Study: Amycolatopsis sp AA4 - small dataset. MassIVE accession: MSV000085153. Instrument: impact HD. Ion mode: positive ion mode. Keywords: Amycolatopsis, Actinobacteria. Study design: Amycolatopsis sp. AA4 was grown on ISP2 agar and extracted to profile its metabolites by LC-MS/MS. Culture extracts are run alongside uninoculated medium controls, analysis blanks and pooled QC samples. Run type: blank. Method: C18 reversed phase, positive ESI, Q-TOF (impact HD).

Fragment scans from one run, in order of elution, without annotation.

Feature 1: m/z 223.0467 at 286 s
73.0150  0.046 | 84.0515  0.065 | 149.0000  0.049 | 151.0001  0.102 | 153.0010  0.055 | 178.9444  0.057 | 180.9627  0.052 | 190.9832  0.533 | 191.9809  0.121 | 192.9736  0.063 | 207.0140  1.000 | 208.0170  0.131 | 208.9939  0.888 | 209.9961  0.146

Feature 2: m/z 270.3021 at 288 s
102.1017  0.034 | 184.1886  0.051 | 186.2027  0.414 | 187.2020  0.034 | 226.2374  0.025 | 270.3026  1.000

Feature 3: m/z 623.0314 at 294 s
289.9302  0.063 | 331.9442  0.077 | 351.9507  0.085 | 393.9619  0.165 | 413.9714  0.172 | 415.9663  0.097 | 455.9826  0.161 | 457.9738  0.059 | 475.9901  0.196 | 477.9854  0.328 | 540.0042  0.894 | 541.0016  0.094 | 558.0151  0.281 | 623.0331  1.000

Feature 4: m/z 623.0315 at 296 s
269.9248  0.045 | 331.9427  0.070 | 351.9496  0.053 | 393.9633  0.179 | 413.9697  0.114 | 415.9683  0.079 | 455.9822  0.118 | 457.9767  0.057 | 475.9908  0.155 | 477.9846  0.357 | 540.0032  0.858 | 541.0017  0.092 | 558.0146  0.271 | 623.0309  1.000

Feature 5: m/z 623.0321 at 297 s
289.9308  0.060 | 331.9430  0.097 | 351.9469  0.060 | 353.9475  0.051 | 393.9637  0.178 | 413.9710  0.091 | 415.9650  0.104 | 455.9826  0.162 | 475.9899  0.170 | 477.9840  0.303 | 540.0036  0.855 | 541.0029  0.105 | 558.0156  0.249 | 623.0310  1.000

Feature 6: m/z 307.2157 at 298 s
81.0410  0.030 | 91.0264  0.031 | 95.0590  0.039 | 109.0375  0.092 | 109.0731  0.034 | 119.0620  0.032 | 123.0557  0.131 | 135.0551  0.074 | 159.0921  0.049 | 189.1131  0.031 | 193.1400  1.000 | 194.1401  0.070 | 207.1555  0.032 | 307.2136  0.133

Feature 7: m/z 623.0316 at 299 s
289.9301  0.076 | 290.9136  0.059 | 331.9429  0.102 | 351.9480  0.081 | 393.9630  0.231 | 413.9698  0.150 | 415.9653  0.106 | 455.9828  0.180 | 475.9919  0.260 | 477.9854  0.387 | 540.0031  0.890 | 541.0046  0.093 | 558.0171  0.285 | 623.0313  1.000

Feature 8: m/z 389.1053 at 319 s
149.0215  0.153 | 167.0346  0.125 | 207.0146  0.378 | 208.0149  0.049 | 223.0471  0.442 | 224.0467  0.117 | 225.0265  1.000 | 226.0270  0.169 | 227.0235  0.101 | 281.0387  0.170 | 283.0257  0.058 | 299.0491  0.410 | 300.0502  0.074 | 301.0486  0.085

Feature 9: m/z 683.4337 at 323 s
124.9954  0.039 | 137.0343  0.035 | 160.9991  0.050 | 357.0057  0.038 | 683.4382  1.000

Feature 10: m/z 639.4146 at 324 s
179.0085  0.038 | 639.4078  1.000

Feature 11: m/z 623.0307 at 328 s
291.9263  0.057 | 331.9467  0.096 | 351.9514  0.084 | 393.9638  0.144 | 413.9711  0.099 | 415.9670  0.087 | 455.9837  0.154 | 457.9791  0.060 | 475.9883  0.187 | 477.9846  0.342 | 540.0026  0.913 | 541.0029  0.094 | 558.0140  0.250 | 623.0298  1.000

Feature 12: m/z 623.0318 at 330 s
289.9304  0.056 | 331.9403  0.089 | 351.9522  0.076 | 393.9626  0.190 | 413.9716  0.108 | 415.9668  0.119 | 455.9840  0.171 | 457.9811  0.066 | 475.9896  0.171 | 477.9856  0.335 | 540.0046  0.821 | 541.0052  0.094 | 558.0150  0.289 | 623.0311  1.000

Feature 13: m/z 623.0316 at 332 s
291.9289  0.050 | 331.9441  0.128 | 351.9498  0.061 | 373.9573  0.058 | 393.9651  0.159 | 413.9701  0.141 | 415.9658  0.100 | 455.9823  0.205 | 475.9900  0.244 | 477.9854  0.392 | 540.0037  0.855 | 541.0063  0.091 | 558.0145  0.304 | 623.0320  1.000

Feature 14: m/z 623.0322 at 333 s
289.9307  0.063 | 331.9425  0.090 | 351.9512  0.094 | 393.9639  0.274 | 413.9693  0.175 | 415.9664  0.126 | 455.9835  0.217 | 457.9832  0.085 | 475.9916  0.208 | 477.9846  0.354 | 540.0040  0.954 | 541.0056  0.090 | 558.0156  0.312 | 623.0316  1.000

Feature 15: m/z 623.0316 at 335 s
289.9294  0.076 | 331.9427  0.113 | 353.9446  0.052 | 393.9633  0.179 | 413.9736  0.119 | 415.9667  0.138 | 455.9835  0.213 | 457.9795  0.080 | 475.9892  0.245 | 477.9861  0.317 | 540.0031  0.895 | 541.0074  0.113 | 558.0157  0.305 | 623.0311  1.000

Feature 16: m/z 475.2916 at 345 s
80.9158  0.048 | 184.9621  0.098 | 251.0324  0.910 | 252.0350  0.082 | 307.0980  1.000 | 308.0995  0.231 | 363.1616  0.840 | 364.1685  0.198 | 365.1726  0.043 | 419.2241  0.055 | 473.2983  0.049 | 473.3398  0.075

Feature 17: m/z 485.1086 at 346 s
179.0906  0.049 | 196.8555  0.048 | 291.1264  0.047 | 485.1088  1.000

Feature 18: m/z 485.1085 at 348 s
99.0145  0.012 | 128.9255  0.018 | 140.0431  0.012 | 225.0264  0.018 | 225.0439  0.020 | 299.0468  0.018 | 301.0471  0.026 | 485.1080  1.000

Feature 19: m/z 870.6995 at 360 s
184.0534  1.000 | 185.0583  0.090 | 475.3157  0.035 | 529.4607  0.048 | 870.6955  0.114

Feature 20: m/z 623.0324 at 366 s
289.9312  0.080 | 331.9457  0.098 | 351.9484  0.073 | 353.9480  0.088 | 393.9642  0.219 | 413.9709  0.123 | 415.9711  0.113 | 455.9839  0.200 | 475.9899  0.205 | 477.9861  0.374 | 540.0039  0.938 | 541.0074  0.092 | 558.0125  0.296 | 623.0326  1.000

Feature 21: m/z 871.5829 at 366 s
145.0267  0.093 | 149.1087  0.056 | 163.0385  0.245 | 163.1284  0.084 | 184.0538  0.746 | 191.1603  0.140 | 205.1779  0.059 | 319.2523  0.069 | 337.2644  0.112 | 511.4488  0.090 | 512.4567  0.059 | 529.4598  1.000 | 530.4637  0.325 | 531.4647  0.075

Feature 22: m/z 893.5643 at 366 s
146.9552  0.020 | 893.5671  1.000

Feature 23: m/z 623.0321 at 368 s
289.9299  0.069 | 331.9444  0.121 | 351.9504  0.077 | 393.9642  0.245 | 413.9710  0.151 | 415.9666  0.152 | 455.9824  0.187 | 457.9800  0.096 | 475.9881  0.178 | 477.9854  0.362 | 540.0040  0.954 | 541.0049  0.118 | 558.0150  0.237 | 623.0304  1.000

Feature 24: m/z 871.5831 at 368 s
145.0273  0.081 | 149.1082  0.043 | 163.0387  0.266 | 163.1280  0.078 | 184.0535  1.000 | 185.0569  0.058 | 191.1605  0.155 | 205.1751  0.082 | 337.2645  0.136 | 379.3151  0.070 | 511.4503  0.087 | 529.4600  0.545 | 530.4669  0.209 | 531.4665  0.045

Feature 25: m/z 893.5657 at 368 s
367.1628  0.025 | 709.5978  0.035 | 710.6360  0.028 | 833.6028  0.056 | 891.6229  0.023 | 893.5652  1.000

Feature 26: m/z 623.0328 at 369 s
289.9319  0.077 | 331.9422  0.112 | 351.9502  0.075 | 393.9639  0.175 | 413.9699  0.120 | 415.9679  0.098 | 455.9821  0.215 | 457.9759  0.049 | 475.9895  0.193 | 477.9829  0.327 | 540.0032  0.862 | 541.0071  0.082 | 558.0139  0.266 | 623.0322  1.000

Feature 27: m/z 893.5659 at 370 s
179.0110  0.059 | 833.6043  0.087 | 893.5653  1.000

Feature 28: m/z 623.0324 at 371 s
289.9303  0.058 | 331.9448  0.102 | 351.9497  0.060 | 393.9647  0.191 | 413.9710  0.111 | 415.9665  0.082 | 455.9836  0.175 | 457.9768  0.055 | 475.9888  0.191 | 477.9835  0.287 | 540.0036  0.850 | 541.0059  0.097 | 558.0175  0.287 | 623.0322  1.000

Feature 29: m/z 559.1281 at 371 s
80.9185  0.022 | 164.9922  0.016 | 184.8688  0.016 | 346.9643  0.016 | 357.0631  0.016 | 559.1297  1.000

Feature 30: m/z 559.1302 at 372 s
223.0444  0.015 | 224.0483  0.007 | 225.0410  0.013 | 227.0206  0.012 | 227.0470  0.005 | 284.9977  0.006 | 286.9949  0.011 | 299.0503  0.018 | 301.0484  0.019 | 355.0637  0.008 | 357.0603  0.033 | 358.0602  0.008 | 497.3915  0.007 | 559.1299  1.000

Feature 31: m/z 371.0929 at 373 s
73.0151  0.191 | 149.0219  0.193 | 266.9848  0.496 | 267.9844  0.159 | 268.9633  0.233 | 281.0382  0.186 | 283.0193  0.129 | 284.9970  1.000 | 285.9968  0.145 | 286.9966  0.120 | 299.0466  0.318 | 301.0449  0.122 | 355.0613  0.104 | 368.4177  0.210

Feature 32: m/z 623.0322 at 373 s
289.9323  0.049 | 331.9444  0.084 | 351.9487  0.041 | 393.9638  0.180 | 413.9696  0.086 | 415.9666  0.086 | 455.9828  0.111 | 475.9891  0.146 | 477.9850  0.259 | 478.9767  0.045 | 540.0043  0.833 | 541.0046  0.077 | 558.0151  0.238 | 623.0319  1.000

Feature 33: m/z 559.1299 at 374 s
107.9353  0.040 | 184.9602  0.090 | 223.0439  0.048 | 225.0263  0.067 | 225.0481  0.061 | 227.0249  0.049 | 266.9860  0.052 | 295.1404  0.043 | 301.1986  0.182 | 302.2016  0.051 | 365.0951  0.056 | 497.3925  0.049 | 557.3973  0.048 | 559.1281  1.000

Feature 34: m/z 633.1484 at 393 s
179.0079  0.013 | 223.0471  0.024 | 299.0490  0.012 | 355.0595  0.014 | 357.0543  0.046 | 358.0609  0.015 | 361.0269  0.017 | 373.0866  0.016 | 631.4908  0.013 | 633.1503  1.000

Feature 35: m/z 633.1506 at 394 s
223.0469  0.015 | 224.0474  0.013 | 225.0279  0.010 | 270.9746  0.008 | 284.9953  0.023 | 286.9973  0.024 | 299.0499  0.015 | 300.0518  0.013 | 301.0513  0.009 | 355.0625  0.016 | 356.0573  0.019 | 357.0593  0.019 | 358.0582  0.012 | 633.1498  1.000

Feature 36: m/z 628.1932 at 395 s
223.0465  0.498 | 224.0475  0.108 | 225.0271  0.185 | 266.9857  0.106 | 281.0357  0.140 | 284.9986  0.295 | 299.0488  0.318 | 300.0509  0.103 | 355.0608  1.000 | 356.0611  0.392 | 357.0586  0.210 | 359.0199  0.193 | 360.0211  0.101 | 371.0935  0.171

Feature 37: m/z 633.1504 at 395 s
223.0473  0.024 | 224.0480  0.009 | 225.0405  0.020 | 283.0348  0.009 | 284.9958  0.011 | 286.9968  0.018 | 299.0478  0.014 | 300.0547  0.009 | 355.0609  0.031 | 356.0587  0.020 | 357.0598  0.048 | 358.0622  0.009 | 373.0861  0.010 | 633.1506  1.000

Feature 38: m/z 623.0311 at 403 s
289.9322  0.072 | 331.9449  0.067 | 351.9508  0.080 | 393.9619  0.193 | 413.9709  0.117 | 415.9664  0.134 | 455.9835  0.207 | 457.9792  0.057 | 475.9904  0.230 | 477.9847  0.327 | 540.0049  1.000 | 541.0076  0.105 | 558.0167  0.293 | 623.0320  0.935

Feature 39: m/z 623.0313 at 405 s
289.9291  0.052 | 331.9441  0.125 | 351.9470  0.078 | 393.9622  0.186 | 413.9699  0.137 | 415.9683  0.138 | 455.9832  0.181 | 457.9764  0.062 | 475.9892  0.213 | 477.9850  0.357 | 540.0040  0.731 | 541.0080  0.094 | 558.0151  0.261 | 623.0317  1.000

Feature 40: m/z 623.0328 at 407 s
289.9326  0.067 | 331.9426  0.112 | 351.9511  0.070 | 393.9654  0.223 | 413.9698  0.145 | 415.9656  0.108 | 455.9826  0.168 | 457.9772  0.059 | 475.9895  0.195 | 477.9860  0.399 | 540.0027  0.852 | 541.0071  0.094 | 558.0131  0.254 | 623.0313  1.000

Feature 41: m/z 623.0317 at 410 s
289.9317  0.051 | 331.9429  0.101 | 353.9444  0.050 | 393.9624  0.179 | 413.9691  0.094 | 415.9677  0.112 | 455.9822  0.097 | 457.9811  0.073 | 475.9872  0.132 | 477.9865  0.303 | 540.0045  0.827 | 541.0054  0.094 | 558.0154  0.205 | 623.0319  1.000

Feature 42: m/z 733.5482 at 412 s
80.9165  0.025 | 175.1124  0.026 | 177.0941  0.025 | 184.8689  0.037 | 295.1391  0.029 | 365.0972  0.036 | 619.4712  0.028 | 731.4247  0.032 | 731.5251  0.055 | 733.5473  1.000

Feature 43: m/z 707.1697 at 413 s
167.0335  0.014 | 176.0087  0.029 | 223.0498  0.014 | 299.0527  0.025 | 355.0625  0.043 | 356.0638  0.017 | 357.0611  0.025 | 358.0640  0.013 | 361.0123  0.016 | 365.0974  0.025 | 431.0740  0.013 | 584.3636  0.014 | 705.5087  0.076 | 707.1720  1.000

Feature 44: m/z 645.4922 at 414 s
123.0141  0.030 | 184.9581  0.017 | 222.1042  0.018 | 365.0944  0.019 | 642.4014  0.018 | 643.5331  0.017 | 645.4928  1.000

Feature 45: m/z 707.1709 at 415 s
223.0472  0.020 | 225.0429  0.009 | 284.9953  0.010 | 355.0607  0.016 | 356.0630  0.019 | 357.0602  0.031 | 358.0574  0.018 | 359.0176  0.009 | 360.0220  0.019 | 361.0227  0.018 | 372.0910  0.009 | 431.0742  0.012 | 705.5051  0.017 | 707.1700  1.000

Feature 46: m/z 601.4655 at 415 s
196.9903  0.040 | 365.0924  0.042 | 543.4388  0.044 | 599.4332  0.054 | 599.4866  0.055 | 601.4651  1.000

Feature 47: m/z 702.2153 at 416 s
223.0467  0.419 | 225.0270  0.190 | 281.0364  0.171 | 284.9969  0.273 | 299.0499  0.409 | 341.0072  0.151 | 355.0603  1.000 | 356.0604  0.394 | 357.0584  0.232 | 359.0208  0.368 | 360.0170  0.139 | 371.0920  0.331 | 372.0921  0.143 | 429.0822  0.266

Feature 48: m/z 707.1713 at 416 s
80.9174  0.014 | 224.0497  0.018 | 285.0029  0.022 | 301.0477  0.029 | 355.0577  0.029 | 356.0607  0.017 | 357.0599  0.035 | 358.0616  0.014 | 359.0218  0.025 | 361.0177  0.020 | 551.3204  0.016 | 663.4647  0.015 | 705.5104  0.026 | 707.1719  1.000

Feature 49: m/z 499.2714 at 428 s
80.9193  0.032 | 86.0663  0.040 | 149.1068  0.033 | 181.0615  0.042 | 184.8687  0.041 | 197.0569  0.035 | 355.1236  0.032 | 456.3222  0.032 | 497.3715  0.060 | 499.2711  1.000

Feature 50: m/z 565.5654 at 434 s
69.0391  0.033 | 176.0492  0.033 | 281.2821  0.224 | 282.2665  0.795 | 283.2718  0.202 | 299.2949  0.262 | 309.3188  0.150 | 310.3003  1.000 | 311.3020  0.275 | 327.3232  0.203 | 328.3297  0.061 | 365.0991  0.041 | 562.3945  0.107 | 565.5630  0.122

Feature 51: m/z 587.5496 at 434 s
184.8689  0.014 | 365.0939  0.016 | 437.1931  0.015 | 585.4218  0.024 | 585.4854  0.041 | 587.5463  1.000

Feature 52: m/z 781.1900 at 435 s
299.0464  0.049 | 300.0521  0.034 | 301.0453  0.029 | 355.0591  0.050 | 357.0610  0.086 | 360.0176  0.037 | 361.0131  0.029 | 365.0994  0.042 | 430.0801  0.030 | 431.0795  0.040 | 778.8685  0.111 | 779.2040  0.080 | 779.5368  0.088 | 781.1923  1.000

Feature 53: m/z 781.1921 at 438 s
223.0487  0.058 | 224.0431  0.034 | 299.0564  0.035 | 300.0487  0.041 | 355.0596  0.126 | 356.0607  0.042 | 357.0604  0.067 | 359.0184  0.041 | 361.0191  0.040 | 372.0904  0.038 | 778.8630  0.097 | 779.2037  0.072 | 779.5373  0.095 | 781.1896  1.000

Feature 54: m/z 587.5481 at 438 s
155.1592  0.007 | 176.0478  0.006 | 177.0949  0.006 | 192.9907  0.006 | 291.2282  0.006 | 365.0982  0.011 | 526.4440  0.006 | 527.1498  0.011 | 585.3951  0.007 | 585.4824  0.013 | 585.5405  0.006 | 587.5472  1.000

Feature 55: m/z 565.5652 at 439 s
281.2822  0.208 | 282.2664  1.000 | 283.2700  0.229 | 299.2956  0.260 | 300.2942  0.073 | 309.3149  0.195 | 310.2999  0.956 | 311.3029  0.203 | 312.3058  0.030 | 327.3262  0.216 | 328.3304  0.067 | 562.4000  0.019 | 563.3873  0.027 | 565.5678  0.096

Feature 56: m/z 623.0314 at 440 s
282.2659  0.054 | 289.9294  0.078 | 331.9427  0.098 | 393.9628  0.170 | 413.9686  0.132 | 415.9666  0.106 | 455.9834  0.160 | 457.9808  0.052 | 475.9890  0.155 | 477.9846  0.363 | 540.0028  0.971 | 541.0065  0.090 | 558.0131  0.232 | 623.0310  1.000

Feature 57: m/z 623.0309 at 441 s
289.9303  0.054 | 331.9441  0.086 | 351.9542  0.077 | 393.9641  0.126 | 413.9732  0.057 | 415.9661  0.101 | 455.9825  0.176 | 457.9770  0.066 | 475.9917  0.151 | 477.9822  0.281 | 540.0010  0.877 | 541.0057  0.132 | 558.0164  0.302 | 623.0322  1.000

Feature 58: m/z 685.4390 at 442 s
268.8099  0.034 | 281.2981  0.036 | 282.2742  0.112 | 283.2702  0.038 | 293.1535  0.033 | 299.2947  0.056 | 310.2989  0.088 | 327.3299  0.058 | 429.0973  0.031 | 565.5651  0.053 | 569.4425  0.038 | 585.4795  0.032 | 683.4346  0.363 | 685.4375  1.000

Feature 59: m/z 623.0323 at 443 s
331.9428  0.081 | 351.9527  0.088 | 393.9647  0.149 | 413.9719  0.112 | 415.9663  0.108 | 455.9846  0.148 | 457.9776  0.078 | 475.9910  0.174 | 477.9858  0.292 | 478.9929  0.062 | 540.0047  0.819 | 541.0043  0.073 | 558.0153  0.313 | 623.0320  1.000

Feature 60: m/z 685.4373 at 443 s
179.0112  0.030 | 282.2682  0.070 | 299.2916  0.049 | 309.3136  0.035 | 310.3019  0.092 | 339.1596  0.026 | 365.0915  0.036 | 565.5606  0.050 | 566.5592  0.032 | 570.4641  0.026 | 622.0228  0.046 | 682.4313  0.030 | 683.4353  0.416 | 685.4360  1.000

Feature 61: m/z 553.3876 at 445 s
148.9609  0.031 | 179.0874  0.034 | 184.8700  0.037 | 209.0591  0.032 | 246.1097  0.062 | 263.1836  0.078 | 277.1300  0.044 | 313.1704  1.000 | 314.1719  0.208 | 315.1678  0.078 | 550.6247  0.407 | 551.3553  0.564 | 551.6318  0.244 | 553.3871  0.522

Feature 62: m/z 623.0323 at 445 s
331.9448  0.085 | 351.9529  0.071 | 393.9624  0.162 | 413.9727  0.096 | 415.9679  0.101 | 455.9825  0.163 | 457.9861  0.065 | 475.9921  0.181 | 477.9818  0.321 | 540.0050  0.787 | 541.0125  0.065 | 558.0155  0.242 | 559.0143  0.058 | 623.0319  1.000

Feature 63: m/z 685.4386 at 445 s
117.0662  0.024 | 192.9888  0.019 | 209.0621  0.021 | 282.2693  0.072 | 299.2903  0.030 | 310.2952  0.049 | 327.3256  0.020 | 329.1412  0.023 | 565.5631  0.024 | 569.4618  0.031 | 622.0348  0.021 | 625.5800  0.020 | 683.4360  0.243 | 685.4360  1.000

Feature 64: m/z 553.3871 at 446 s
123.0173  0.070 | 164.9915  0.062 | 184.9611  0.076 | 193.0667  0.064 | 263.1830  0.068 | 264.1880  0.066 | 313.1693  1.000 | 314.1695  0.178 | 315.1688  0.155 | 365.0963  0.086 | 550.6245  0.616 | 551.3550  0.994 | 551.6300  0.204 | 553.3846  0.681

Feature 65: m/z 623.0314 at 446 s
289.9324  0.069 | 331.9440  0.152 | 351.9525  0.059 | 393.9657  0.157 | 413.9705  0.066 | 415.9695  0.091 | 455.9806  0.207 | 475.9900  0.191 | 477.9844  0.381 | 478.9866  0.056 | 540.0062  0.870 | 541.0048  0.125 | 558.0107  0.242 | 623.0326  1.000

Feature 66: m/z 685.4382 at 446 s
137.0358  0.014 | 140.0443  0.016 | 176.0439  0.028 | 184.9608  0.027 | 282.2634  0.023 | 299.2901  0.016 | 310.3020  0.031 | 327.3268  0.018 | 365.0959  0.016 | 431.7711  0.013 | 565.5790  0.015 | 622.0433  0.017 | 683.4368  0.181 | 685.4363  1.000

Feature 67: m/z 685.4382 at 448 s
123.0153  0.013 | 135.0918  0.014 | 164.9895  0.015 | 190.8835  0.014 | 282.2656  0.034 | 299.2881  0.015 | 349.1821  0.013 | 365.0968  0.013 | 437.1825  0.012 | 565.5625  0.012 | 622.0309  0.025 | 683.4357  0.188 | 685.4368  1.000

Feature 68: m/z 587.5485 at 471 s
176.0090  0.035 | 184.8643  0.034 | 211.0792  0.032 | 487.3348  0.030 | 584.4502  0.034 | 585.3760  0.043 | 585.4502  0.052 | 587.5481  1.000

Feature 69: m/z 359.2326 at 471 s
176.0084  0.051 | 184.9612  0.106 | 357.1807  0.050 | 359.2309  1.000

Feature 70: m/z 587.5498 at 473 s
184.9591  0.031 | 587.5477  1.000

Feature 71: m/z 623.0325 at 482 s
176.0455  0.083 | 311.9377  0.100 | 331.9441  0.100 | 351.9474  0.118 | 393.9617  0.140 | 413.9684  0.136 | 455.9831  0.255 | 475.9879  0.173 | 477.9811  0.364 | 540.0051  0.892 | 541.0061  0.094 | 558.0168  0.318 | 621.4120  0.078 | 623.0345  1.000

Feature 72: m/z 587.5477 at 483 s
123.0145  0.038 | 176.0465  0.060 | 184.9580  0.055 | 303.1158  0.033 | 365.1014  0.106 | 379.1072  0.033 | 558.0248  0.032 | 585.5276  0.109 | 587.5472  1.000

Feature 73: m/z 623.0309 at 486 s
331.9451  0.091 | 351.9567  0.090 | 354.9348  0.089 | 393.9657  0.102 | 413.9754  0.110 | 415.9585  0.087 | 455.9896  0.127 | 475.9871  0.140 | 476.9872  0.077 | 477.9832  0.226 | 540.0031  0.758 | 541.0054  0.087 | 558.0135  0.204 | 623.0314  1.000

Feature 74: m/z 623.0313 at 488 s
176.0489  0.065 | 351.9520  0.063 | 393.9688  0.165 | 455.9834  0.128 | 457.9869  0.068 | 475.9930  0.144 | 477.9848  0.277 | 540.0031  0.719 | 541.0060  0.098 | 558.0147  0.220 | 619.4247  0.074 | 620.4279  0.080 | 621.3991  0.061 | 623.0285  1.000

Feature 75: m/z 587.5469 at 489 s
123.0173  0.056 | 176.0471  0.048 | 184.9578  0.047 | 301.1627  0.038 | 585.4550  0.075 | 587.5457  1.000

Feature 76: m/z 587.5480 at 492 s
175.0112  0.034 | 176.0458  0.029 | 179.0081  0.029 | 184.9631  0.066 | 209.0602  0.029 | 365.0961  0.035 | 527.1702  0.042 | 585.4522  0.079 | 587.5468  1.000

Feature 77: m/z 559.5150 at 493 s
140.0446  0.031 | 181.0614  0.043 | 333.1043  0.047 | 557.4365  0.097 | 557.4882  0.047 | 559.5154  1.000

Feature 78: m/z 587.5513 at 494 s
115.0527  0.032 | 133.0633  0.032 | 174.9761  0.048 | 179.0099  0.040 | 184.9614  0.061 | 197.0585  0.052 | 204.0523  0.034 | 211.0699  0.032 | 365.0939  0.065 | 437.1830  0.032 | 527.1541  0.039 | 585.4388  0.127 | 585.5105  0.039 | 587.5468  1.000

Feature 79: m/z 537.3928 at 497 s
184.9600  0.177 | 191.0491  0.043 | 192.0098  0.051 | 218.0628  0.045 | 237.0921  0.047 | 282.2671  0.336 | 283.2701  0.072 | 299.2902  0.072 | 311.2819  0.042 | 372.1591  0.042 | 535.2784  0.073 | 535.3271  0.053 | 535.3582  0.093 | 537.3923  1.000

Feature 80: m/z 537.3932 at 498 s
123.0157  0.025 | 151.0889  0.023 | 162.0280  0.028 | 176.0444  0.030 | 184.8690  0.025 | 184.9590  0.043 | 221.1005  0.024 | 223.0017  0.025 | 282.2652  0.129 | 283.2728  0.032 | 299.2909  0.049 | 499.2702  0.025 | 535.2775  0.024 | 537.3928  1.000

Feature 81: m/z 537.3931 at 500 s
162.0281  0.013 | 176.0087  0.015 | 184.9593  0.050 | 205.0272  0.013 | 256.2474  0.016 | 269.0638  0.016 | 281.2848  0.023 | 282.2693  0.104 | 283.2708  0.026 | 343.2112  0.013 | 365.0949  0.019 | 366.1015  0.016 | 535.3198  0.029 | 537.3927  1.000

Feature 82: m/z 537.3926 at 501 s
132.9675  0.030 | 179.0095  0.059 | 184.9614  0.078 | 237.0933  0.033 | 280.2514  0.029 | 282.2647  0.245 | 283.2637  0.041 | 299.2955  0.076 | 365.0977  0.048 | 365.1583  0.028 | 535.2520  0.046 | 535.3247  0.039 | 535.3588  0.041 | 537.3927  1.000

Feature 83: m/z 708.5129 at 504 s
431.9321  0.051 | 439.1950  0.083 | 495.2600  0.644 | 496.2661  0.237 | 551.3272  1.000 | 552.3264  0.361 | 607.3919  0.754 | 608.3950  0.372 | 609.3951  0.047 | 663.4538  0.675 | 664.4596  0.365 | 705.4964  0.069 | 706.4907  0.057 | 708.5191  0.129

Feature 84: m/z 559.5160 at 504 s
132.9620  0.041 | 162.0257  0.047 | 176.0441  0.042 | 179.0090  0.057 | 181.0683  0.038 | 184.9606  0.083 | 255.1115  0.043 | 337.1237  0.044 | 557.4371  0.195 | 557.4996  0.107 | 559.5173  1.000

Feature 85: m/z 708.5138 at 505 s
161.9923  0.055 | 439.1990  0.124 | 440.2040  0.059 | 495.2639  0.707 | 496.2654  0.312 | 551.3276  1.000 | 552.3297  0.274 | 607.3887  0.824 | 608.3955  0.395 | 609.3979  0.166 | 663.4561  0.943 | 664.4579  0.503 | 665.4611  0.092 | 705.5377  0.080

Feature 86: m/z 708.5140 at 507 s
439.1965  0.182 | 440.2025  0.049 | 495.2637  0.595 | 496.2671  0.280 | 497.2596  0.032 | 551.3271  0.824 | 552.3289  0.321 | 553.3309  0.056 | 607.3893  1.000 | 608.3954  0.411 | 609.3954  0.093 | 663.4535  0.740 | 664.4588  0.408 | 665.4593  0.069

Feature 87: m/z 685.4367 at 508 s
683.4330  0.048 | 685.4362  1.000

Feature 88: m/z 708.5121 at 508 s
439.1983  0.137 | 495.2621  0.684 | 496.2655  0.306 | 497.2695  0.096 | 551.3267  1.000 | 552.3307  0.323 | 553.3311  0.058 | 607.3896  0.828 | 608.3927  0.301 | 609.3987  0.080 | 663.4548  0.713 | 664.4572  0.346 | 665.4571  0.061 | 708.5134  0.049

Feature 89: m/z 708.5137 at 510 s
439.1974  0.176 | 440.2012  0.054 | 495.2615  0.845 | 496.2642  0.269 | 497.2661  0.035 | 551.3267  1.000 | 552.3288  0.371 | 553.3353  0.066 | 607.3896  0.983 | 608.3937  0.431 | 609.3962  0.113 | 663.4532  0.770 | 664.4595  0.385 | 665.4582  0.082

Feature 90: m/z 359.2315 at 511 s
176.0056  0.055 | 184.9606  0.118 | 192.9896  0.083 | 359.2302  1.000

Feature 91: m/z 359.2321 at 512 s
164.9908  0.054 | 175.0162  0.057 | 184.9610  0.118 | 255.1204  0.056 | 359.2318  1.000
